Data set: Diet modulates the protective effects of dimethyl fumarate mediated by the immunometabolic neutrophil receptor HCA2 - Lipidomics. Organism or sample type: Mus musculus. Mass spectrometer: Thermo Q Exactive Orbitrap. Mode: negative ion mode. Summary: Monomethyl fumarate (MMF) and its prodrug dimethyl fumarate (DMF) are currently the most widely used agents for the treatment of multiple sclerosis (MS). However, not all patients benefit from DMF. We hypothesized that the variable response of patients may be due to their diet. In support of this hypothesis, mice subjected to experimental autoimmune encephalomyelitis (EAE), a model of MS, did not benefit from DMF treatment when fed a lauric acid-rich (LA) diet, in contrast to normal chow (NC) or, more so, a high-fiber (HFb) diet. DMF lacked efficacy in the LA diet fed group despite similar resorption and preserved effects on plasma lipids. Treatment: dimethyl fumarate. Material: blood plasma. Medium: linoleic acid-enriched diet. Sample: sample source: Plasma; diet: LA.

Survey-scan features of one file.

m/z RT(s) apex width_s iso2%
1488.564 1004 6.7e4 25 -
891.717 1004 6.4e4 12 -
1742.368 1006 1.1e6 11 65
1267.614 1006 1.0e6 20 19
1810.355 1006 9.4e5 11 65
849.664 1006 8.3e5 25 30
873.709 1006 7.9e5 14 -
1878.343 1006 7.9e5 16 72
1946.328 1006 6.5e5 14 73
2014.314 1006 5.2e5 13 79
917.650 1006 4.9e5 16 45
1403.590 1006 4.7e5 23 29
985.638 1006 4.3e5 16 44
745.613 1006 4.2e5 14 -
2082.301 1006 4.2e5 13 55
1077.670 1006 3.9e5 16 -
1053.626 1006 3.9e5 19 42
876.681 1006 3.8e5 19 -
2150.288 1006 3.6e5 13 66
1009.681 1006 3.5e5 16 19
1145.658 1006 3.5e5 19 -
1121.612 1006 3.4e5 16 48
1213.646 1006 3.4e5 19 -
1281.631 1006 3.0e5 16 -
1189.600 1006 2.6e5 20 45
1080.642 1006 2.4e5 19 -
1141.598 1006 2.2e5 24 -
1012.657 1006 2.2e5 16 -
903.722 1006 2.2e5 19 -
2694.018 1006 2.2e5 11 -
1349.620 1006 2.1e5 25 -
2218.279 1006 2.1e5 13 -
1148.627 1006 2.0e5 19 -
2761.010 1006 1.8e5 11 -
2626.031 1006 1.7e5 11 -
1257.587 1006 1.7e5 23 60
1417.608 1006 1.6e5 29 -
1868.310 1006 1.5e5 11 78
293.176 1006 1.5e5 23 -
1209.583 1006 1.5e5 16 -
1010.827 1006 1.5e5 13 -
800.618 1006 1.5e5 11 -
650.609 1006 1.4e5 10 -
989.648 1006 1.4e5 13 -
2287.260 1006 1.3e5 13 -
1284.601 1006 1.3e5 20 -
1892.352 1006 1.3e5 13 -
1057.635 1006 1.2e5 16 -
1004.617 1006 1.2e5 11 -
2004.285 1006 1.2e5 16 98
1461.547 1006 1.2e5 23 -
1936.296 1006 1.2e5 13 -
2096.312 1006 1.1e5 13 -
2099.292 1006 1.0e5 11 -
2140.258 1006 9.9e4 10 -
708.652 1006 9.8e4 23 -
1960.342 1006 9.6e4 11 -
1107.680 1006 9.5e4 20 -
2897.970 1006 9.2e4 11 -
2355.251 1006 9.0e4 13 -
956.659 1006 9.0e4 20 -
1963.314 1006 8.9e4 13 -
1072.606 1006 8.5e4 16 -
2221.275 1006 8.5e4 11 -
2072.276 1006 8.2e4 16 -
2233.285 1006 7.6e4 13 -
1895.335 1006 7.6e4 13 -
1175.668 1006 7.4e4 20 -
2212.252 1006 7.1e4 16 -
1243.652 1006 6.2e4 25 -
888.671 1009 3.6e5 27 24
1485.595 1009 1.6e5 25 -
1325.573 1009 1.5e5 25 -
1393.564 1009 1.5e5 25 -
1189.764 1009 1.3e5 27 -
1352.593 1009 1.0e5 25 -
1420.578 1009 7.7e4 27 -
1193.611 1009 7.6e4 17 -
1413.544 1009 6.6e4 16 -
1121.764 1009 6.6e4 29 -
1329.583 1009 5.6e4 17 -
1622.573 1009 5.1e4 26 -
682.636 1012 4.7e5 13 -
728.642 1012 2.2e5 10 -
771.640 1012 1.2e5 12 -
805.582 1012 9.6e4 110 -
900.716 1014 1.0e6 9 12
1104.867 1014 6.2e5 9 25
870.704 1014 5.1e5 9 12
938.628 1014 3.2e5 6 76
1671.382 1014 3.2e5 9 -
1739.367 1014 3.0e5 6 -
1807.353 1014 2.5e5 9 -
1472.581 1014 2.4e5 25 -
972.590 1014 2.2e5 9 109
1673.385 1014 2.2e5 6 -
1875.338 1014 2.2e5 9 -
1943.326 1014 2.0e5 17 -
1809.358 1014 1.9e5 6 -
1741.373 1014 1.8e5 9 -
910.609 1014 1.6e5 6 -
2011.314 1014 1.5e5 6 61
1877.345 1014 1.4e5 6 -
2148.288 1014 1.2e5 6 -
785.624 1014 1.2e5 17 -
933.715 1014 1.2e5 10 -
1607.556 1014 1.1e5 33 -
878.672 1014 1.1e5 10 -
857.779 1014 1.1e5 9 -
2079.294 1014 1.1e5 12 -
1553.585 1014 1.0e5 29 -
1008.740 1014 8.3e4 9 -
843.635 1014 6.2e4 12 -
955.606 1014 5.4e4 9 -
992.665 1016 9.3e5 10 23
1060.651 1016 2.9e5 10 -
1539.567 1016 2.1e5 29 31
1737.372 1016 1.6e5 9 -
1128.640 1016 1.6e5 10 -
888.716 1016 1.5e5 15 -
914.647 1016 1.5e5 10 -
1006.678 1016 1.5e5 15 -
1669.381 1016 1.4e5 9 -
970.668 1016 1.3e5 10 -
1196.628 1016 1.1e5 10 -
856.620 1016 1.1e5 9 -
982.634 1016 7.1e4 10 -
1529.534 1016 6.8e4 32 -
1475.569 1016 5.7e4 15 -
868.646 1016 4.4e4 12 -
692.622 1018 7.8e5 10 -
646.616 1018 5.4e5 10 -
709.612 1018 2.2e5 15 -
1171.783 1018 1.2e5 15 -
810.540 1018 8.7e4 7 -
762.624 1018 8.6e4 7 -
842.629 1018 7.0e4 13 -
1621.569 1018 6.5e4 38 -
1058.758 1018 6.5e4 10 -
1074.666 1018 6.4e4 16 -
730.580 1018 5.3e4 10 -
1210.642 1018 4.9e4 11 -
1744.531 1018 4.5e4 7 -
736.649 1018 4.5e4 7 -
509.495 1018 4.3e4 58 -
943.819 1018 4.0e4 7 -
684.610 1020 5.5e5 10 -
711.628 1020 5.1e5 10 -
938.690 1020 4.6e5 18 27
682.593 1020 1.9e5 12 -
686.606 1020 1.8e5 7 -
1675.545 1020 7.8e4 15 -
638.611 1020 5.4e4 10 -
1142.655 1020 5.0e4 12 -
776.546 1020 4.8e4 10 -
976.739 1022 1.2e5 11 -
1147.783 1024 9.2e4 14 -
780.595 1024 8.3e4 10 -
998.762 1024 4.4e4 10 -
885.711 1026 2.0e5 19 -
738.666 1026 1.3e5 15 -
692.659 1026 1.3e5 11 -
887.719 1026 4.8e4 13 -
685.613 1028 3.4e5 19 -
622.617 1029 7.1e5 12 10
658.595 1029 3.3e5 9 30
810.642 1029 3.1e5 13 -
706.639 1029 3.0e5 11 -
660.633 1029 1.9e5 11 -
696.610 1029 1.1e5 9 -
834.645 1029 9.7e4 13 -
1002.756 1029 9.5e4 15 28
878.631 1029 9.4e4 11 -
723.630 1029 7.6e4 11 -
844.646 1029 7.2e4 27 -
836.702 1029 6.2e4 9 -
899.697 1029 5.3e4 20 -
786.521 1029 4.2e4 7 -
882.708 1032 1.6e5 13 25
720.655 1032 4.4e4 11 -
840.698 1032 3.9e4 7 -
668.571 1033 5.3e4 7 -
676.398 1035 7.7e4 13 -
686.428 1035 6.3e4 13 -
998.689 1035 5.9e4 18 -
648.367 1035 5.1e4 20 -
952.742 1035 4.6e4 11 -
914.690 1037 4.0e5 18 18
862.713 1037 3.4e5 16 10
871.710 1037 2.0e5 11 -
982.677 1037 7.4e4 18 -
1139.753 1037 5.9e4 16 -
777.643 1037 5.5e4 9 -
1066.676 1037 5.5e4 15 -
1050.665 1037 4.8e4 16 -
1034.758 1037 4.6e4 17 -
984.746 1039 5.9e5 12 -
858.709 1039 3.3e5 9 -
756.675 1039 1.6e5 10 -
830.546 1039 1.4e5 10 31
1052.732 1039 1.3e5 12 24
808.626 1039 1.2e5 9 -
555.480 1039 1.2e5 9 -
828.546 1039 1.2e5 9 -
1165.771 1039 1.1e5 22 27
930.701 1039 9.6e4 15 -
726.663 1039 8.8e4 12 -
826.626 1039 7.4e4 10 -
794.555 1039 5.2e4 10 -
1256.691 1039 4.9e4 8 -
802.690 1039 4.8e4 13 -
1188.701 1039 4.3e4 9 -
1118.653 1039 4.0e4 13 -
729.639 1041 7.9e5 10 13
677.553 1041 4.1e5 10 13
780.636 1041 1.9e5 10 -
812.701 1041 1.1e5 10 -
960.828 1041 1.0e5 9 29
794.595 1041 9.7e4 12 -
1120.718 1041 6.2e4 10 -
926.694 1041 5.4e4 10 -
765.561 1041 5.1e4 10 -
978.760 1041 4.8e4 16 -
1186.638 1041 4.7e4 15 -
714.543 1041 4.5e4 10 -
1084.774 1041 4.1e4 17 -
796.521 1043 1.8e5 12 96
779.540 1043 1.4e5 8 -
724.649 1043 1.3e5 12 -
762.529 1043 9.6e4 10 -
762.560 1043 8.7e4 10 69
1078.747 1043 7.4e4 14 -
928.800 1043 7.2e4 10 -
749.613 1043 6.5e4 10 -
800.516 1043 6.0e4 10 -
716.542 1043 4.5e4 8 -
1010.762 1044 3.0e5 14 -
769.510 1044 9.1e4 8 -
836.657 1044 6.1e4 16 -
658.396 1044 4.3e4 25 -
664.628 1045 1.1e5 15 -
1000.768 1045 9.3e4 10 -
710.634 1045 6.1e4 15 -
941.699 1047 4.1e5 19 19
1009.687 1047 2.5e5 19 18
813.687 1047 1.7e5 13 15
1078.678 1047 1.2e5 17 -
998.794 1047 5.9e4 7 -
784.627 1049 2.5e5 15 -
1036.777 1049 6.1e4 22 -
870.709 1051 8.2e5 10 18
824.703 1051 2.9e5 10 18
938.696 1051 1.8e5 12 -
974.754 1051 1.1e5 10 -
887.698 1051 7.0e4 10 -
983.785 1051 5.9e4 14 -
852.615 1051 5.1e4 14 -
862.678 1051 5.1e4 10 -
902.734 1051 4.5e4 16 -
884.724 1053 1.0e5 12 -
902.690 1053 5.6e4 17 -
1213.769 1053 4.1e4 22 -
316.949 1055 1.5e5 16 -
1191.787 1055 1.3e5 21 28
1096.723 1055 1.2e5 11 -
1164.711 1055 1.1e5 11 -
812.658 1055 1.0e5 14 -
940.706 1055 6.8e4 17 -
362.168 1055 6.7e4 22 -
818.633 1055 4.4e4 19 -
960.749 1057 1.0e6 14 21
986.763 1057 6.1e5 15 -
1028.736 1057 2.3e5 11 20
1123.787 1057 2.1e5 22 32
1054.748 1057 1.3e5 15 -
384.937 1057 1.2e5 14 -
678.645 1057 1.1e5 12 -
378.155 1057 9.9e4 14 -
1300.684 1057 7.8e4 10 -
580.869 1057 7.3e4 16 -
1232.696 1057 7.2e4 11 -
1122.733 1057 7.2e4 15 -
1060.778 1057 5.9e4 16 -
1173.805 1057 5.9e4 16 -
1368.671 1057 5.9e4 10 -
1190.724 1057 5.6e4 12 -
512.881 1057 5.6e4 16 -
1326.701 1057 4.8e4 12 -
1258.710 1057 4.6e4 15 -
442.896 1057 4.5e4 14 -
562.902 1057 4.3e4 14 -
1436.660 1057 3.9e4 12 -
1048.766 1059 1.0e5 13 -
477.470 1059 4.0e4 9 -
900.712 1062 8.2e4 21 -
834.646 1062 5.1e4 10 -
786.643 1065 3.1e5 17 12
982.800 1065 1.7e5 11 -
1149.802 1065 1.6e5 25 33
720.656 1065 1.3e5 10 -
854.632 1065 6.9e4 15 -
674.650 1065 6.1e4 10 -
1038.863 1065 5.0e4 8 -
1217.795 1065 4.9e4 25 -
1009.804 1065 4.2e4 23 -
682.640 1067 8.5e5 10 12
636.634 1067 4.9e5 10 10
672.611 1067 2.3e5 10 35
699.630 1067 2.0e5 10 -
652.629 1067 7.1e4 10 -
936.748 1067 5.1e4 19 -
704.430 1069 6.6e4 28 39
1008.815 1069 4.9e4 11 -
650.365 1069 3.9e4 26 -
676.399 1072 1.2e5 26 -
686.428 1072 1.2e5 26 -
658.397 1072 8.2e4 30 -
512.801 1072 7.0e4 20 -
714.459 1072 6.3e4 29 -
726.665 1074 2.8e5 13 11
716.635 1074 1.1e5 11 42
394.892 1074 6.9e4 28 -
743.655 1074 6.3e4 13 -
352.855 1074 4.9e4 23 -
514.802 1074 4.4e4 17 -
858.684 1074 4.3e4 52 -
1024.769 1074 4.0e4 11 -
680.659 1076 3.4e5 13 13
836.658 1076 7.4e4 10 -
963.764 1076 5.4e4 34 -
1122.733 1076 5.2e4 11 -
942.681 1076 3.9e4 20 -
793.555 1078 4.6e5 11 18
783.526 1078 3.6e5 11 33
762.625 1078 3.5e5 12 -
810.537 1078 3.4e5 12 104
708.653 1078 2.6e5 11 25
808.614 1078 2.5e5 9 16
738.664 1078 2.3e5 12 17
874.693 1078 2.1e5 21 -
1334.245 1078 2.0e5 7 77
1344.275 1078 1.9e5 7 52
776.576 1078 1.8e5 11 64
942.814 1078 1.6e5 11 31
814.532 1078 1.4e5 12 -
731.558 1078 7.4e4 11 -
771.664 1078 7.1e4 11 22
807.569 1078 6.7e4 9 -
1351.180 1078 5.8e4 7 -
773.497 1078 5.7e4 9 75
392.390 1078 5.6e4 9 -
732.462 1078 4.6e4 26 -
707.615 1078 4.0e4 11 -
776.544 1080 2.0e5 12 -
1004.772 1080 1.9e5 11 32
728.558 1080 9.7e4 12 87
498.786 1080 9.0e4 17 -
648.368 1080 8.7e4 26 -
687.431 1080 5.8e4 26 -
954.756 1080 5.4e4 7 -
924.709 1080 4.9e4 16 -
500.786 1080 4.7e4 25 -
1074.773 1080 4.2e4 14 -
526.817 1080 4.2e4 16 -
1072.760 1081 4.5e4 8 -
887.727 1083 2.5e5 18 15
884.723 1083 2.4e5 10 16
838.717 1083 9.0e4 8 -
955.715 1083 6.4e4 18 -
952.710 1083 4.6e4 8 -
1030.790 1085 8.2e4 14 34
890.691 1087 1.6e5 20 17
916.708 1090 2.8e5 20 17
984.695 1090 6.3e4 20 -
980.776 1090 6.2e4 17 24
1012.780 1094 5.2e5 12 -
1080.766 1094 1.1e5 12 -
1193.804 1094 6.5e4 17 24
1148.754 1094 6.3e4 12 -
1216.737 1094 4.7e4 12 -
963.767 1096 5.7e4 13 -
1125.806 1096 4.9e4 22 42
1038.794 1098 1.2e5 17 -
1011.769 1098 7.2e4 13 -
650.649 1100 7.9e5 9 11
686.626 1100 4.6e5 9 35
713.645 1100 4.1e5 9 12
666.645 1100 5.1e4 9 -
814.553 1100 4.7e4 9 -
764.643 1100 4.3e4 9 -
868.745 1102 1.2e5 11 20
1026.827 1102 5.0e4 11 -
1028.795 1102 4.4e4 14 -
740.682 1103 1.6e5 14 14
694.675 1103 1.5e5 14 -
862.614 1103 7.2e4 11 21
730.653 1103 6.3e4 13 35
886.740 1103 4.8e4 13 -
757.672 1103 4.0e4 12 -
766.697 1105 3.9e4 15 -
